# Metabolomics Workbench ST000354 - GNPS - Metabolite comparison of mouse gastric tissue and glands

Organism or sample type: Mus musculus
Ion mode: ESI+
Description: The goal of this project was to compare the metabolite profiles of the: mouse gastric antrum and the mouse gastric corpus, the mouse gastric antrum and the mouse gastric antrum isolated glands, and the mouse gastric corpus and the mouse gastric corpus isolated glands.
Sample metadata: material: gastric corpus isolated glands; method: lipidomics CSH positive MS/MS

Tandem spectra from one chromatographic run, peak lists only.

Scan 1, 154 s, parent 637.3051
84.0534 9
341.0913 8
367.2472 6
394.0812 10
415.1601 5
470.1126 4
503.2305 5
525.1741 3
525.6926 2
571.4273 2
575.8332 4
579.8211 2
581.2433 22
582.2441 3
583.2447 5
604.2955 4
635.0848 7
637.3014 100

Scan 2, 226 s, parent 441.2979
143.1064 5
153.0803 3
164.1190 4
233.1899 3
257.0914 5
295.1636 3
302.1410 2
315.1642 3
315.1798 4
319.1706 4
320.1625 3
359.1977 2
361.2120 2
399.1794 2
407.2678 3
425.2924 1
427.3066 3
441.2982 100

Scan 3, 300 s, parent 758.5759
86.0965 1
124.9997 1
184.0738 45
185.0772 3
758.5721 100

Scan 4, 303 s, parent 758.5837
86.0963 1
184.0739 49
185.0770 3
758.5733 100

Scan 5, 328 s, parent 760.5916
86.0962 1
124.9996 1
184.0736 41
185.0769 3
760.5864 100

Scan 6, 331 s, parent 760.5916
86.0963 1
184.0733 42
185.0766 2
760.5866 100

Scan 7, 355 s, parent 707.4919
607.3948 1
663.4540 3
664.4601 1
707.4916 100

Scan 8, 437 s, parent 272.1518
78.0423 2
107.0587 3
123.0907 4
124.0862 5
136.0875 3
141.0889 4
148.0854 8
149.0848 6
150.0673 7
190.0944 2
213.1119 4
214.1107 4
216.0786 3
230.1404 9
231.1258 7
232.1281 6
255.1712 4
272.1525 100

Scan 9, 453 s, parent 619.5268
59.0603 9
89.0576 15
123.0657 8
133.0871 10
177.1078 10
217.0802 8
251.1575 8
264.2667 13
282.2792 25
287.9645 4
308.2938 10
338.2717 10
384.2273 8
408.1178 10
441.7814 5
456.8335 7
595.2914 7
619.5270 100

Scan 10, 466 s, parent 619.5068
116.0572 5
177.1105 3
242.8680 1
251.1611 15
253.1693 2
259.2422 1
417.9136 1
488.4467 2
491.2764 4
491.8217 3
495.7727 3
603.3574 5
603.4161 5
604.6053 29
609.4093 4
609.4545 1
616.8004 1
619.5065 100

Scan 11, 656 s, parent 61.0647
61.0284 100
61.0388 26

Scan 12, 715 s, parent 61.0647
61.0280 100
61.0636 3
